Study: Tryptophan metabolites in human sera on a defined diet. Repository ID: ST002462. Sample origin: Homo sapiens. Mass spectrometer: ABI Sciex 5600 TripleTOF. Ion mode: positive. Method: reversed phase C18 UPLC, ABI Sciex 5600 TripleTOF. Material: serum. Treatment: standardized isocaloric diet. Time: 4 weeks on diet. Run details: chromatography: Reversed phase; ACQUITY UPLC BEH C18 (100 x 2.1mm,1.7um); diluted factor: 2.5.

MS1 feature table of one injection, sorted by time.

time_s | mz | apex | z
205 | 177.966 | 5.2e2 | -
205 | 465.498 | 4.8e2 | -
205 | 243.113 | 3.7e2 | -
205 | 141.084 | 3.1e2 | -
205 | 391.329 | 3.0e2 | -
205 | 270.921 | 3.0e2 | -
205 | 241.279 | 2.9e2 | -
205 | 235.194 | 2.8e2 | -
205 | 168.119 | 2.7e2 | -
205 | 126.977 | 2.6e2 | -
205 | 193.942 | 2.6e2 | -
205 | 232.930 | 2.5e2 | -
205 | 111.053 | 2.3e2 | -
205 | 136.934 | 2.2e2 | -
205 | 212.996 | 2.2e2 | -
205 | 383.340 | 2.2e2 | -
205 | 163.092 | 2.2e2 | -
205 | 170.134 | 2.1e2 | -
205 | 101.068 | 2.1e2 | -
205 | 198.097 | 2.0e2 | -
205 | 155.098 | 1.9e2 | -
205 | 161.988 | 1.8e2 | -
205 | 279.192 | 1.8e2 | -
205 | 371.359 | 1.8e2 | -
205 | 101.948 | 1.7e2 | -
205 | 355.150 | 1.5e2 | -
205 | 351.345 | 1.5e2 | -
205 | 184.116 | 1.5e2 | -
205 | 239.263 | 1.4e2 | -
205 | 113.143 | 1.3e2 | -
205 | 227.963 | 1.3e2 | -
205 | 224.095 | 1.2e2 | -
205 | 143.048 | 1.1e2 | -
205 | 189.027 | 1.1e2 | -
205 | 103.964 | 9.4e1 | -
205 | 105.962 | 7.0e1 | -
205 | 142.952 | 7.0e1 | -
205 | 100.120 | 6.8e1 | -
205 | 132.975 | 5.6e1 | -
205 | 117.065 | 4.7e1 | -
205 | 123.128 | 4.5e1 | -
207 | 158.132 | 3.0e2 | -
207 | 275.921 | 2.1e2 | -
207 | 255.260 | 8.4e1 | -
207 | 179.126 | 8.3e1 | -
207 | 221.177 | 5.8e1 | -
207 | 219.130 | 4.8e1 | -
207 | 102.063 | 4.7e1 | -
207 | 174.129 | 4.5e1 | -
209 | 183.093 | 2.1e2 | -
209 | 112.085 | 1.3e2 | -
209 | 138.068 | 1.2e2 | -
209 | 160.111 | 1.2e2 | -
209 | 104.079 | 6.0e1 | -
209 | 154.981 | 5.9e1 | -
209 | 146.948 | 5.7e1 | -
209 | 75.049 | 5.1e1 | -
212 | 115.085 | 1.6e2 | -
212 | 245.119 | 7.3e1 | -
212 | 162.128 | 4.0e1 | -
214 | 203.075 | 4.2e2 | -
214 | 107.959 | 1.5e2 | -
214 | 218.953 | 1.2e2 | -
214 | 225.148 | 1.1e2 | -
214 | 381.326 | 1.0e2 | -
214 | 225.983 | 9.3e1 | -
214 | 215.996 | 8.6e1 | -
214 | 153.069 | 8.4e1 | -
214 | 140.083 | 6.9e1 | -
214 | 107.094 | 6.8e1 | -
214 | 191.953 | 6.3e1 | -
214 | 207.159 | 6.1e1 | -
214 | 166.068 | 6.0e1 | -
214 | 160.980 | 5.6e1 | -
214 | 122.071 | 5.5e1 | -
214 | 131.963 | 5.5e1 | -
214 | 241.912 | 4.8e1 | -
216 | 129.066 | 2.8e2 | -
216 | 239.173 | 1.8e2 | -
216 | 171.128 | 1.1e2 | -
216 | 172.010 | 8.2e1 | -
216 | 163.128 | 8.0e1 | -
216 | 146.072 | 7.9e1 | -
216 | 150.041 | 4.6e1 | -
219 | 135.130 | 6.6e1 | -
219 | 213.946 | 5.7e1 | -
219 | 188.148 | 3.4e1 | -
221 | 262.159 | 2.0e2 | -
221 | 113.034 | 1.1e2 | -
221 | 151.126 | 6.7e1 | -
223 | 138.992 | 8.2e1 | -
223 | 200.114 | 6.5e1 | -
223 | 223.931 | 6.1e1 | -
223 | 174.129 | 5.4e1 | -
226 | 284.241 | 6.1e2 | -
226 | 132.114 | 2.3e2 | -
226 | 150.071 | 6.6e1 | -
226 | 91.512 | 5.6e1 | -
226 | 82.020 | 4.5e1 | -
228 | 384.349 | 2.5e2 | -
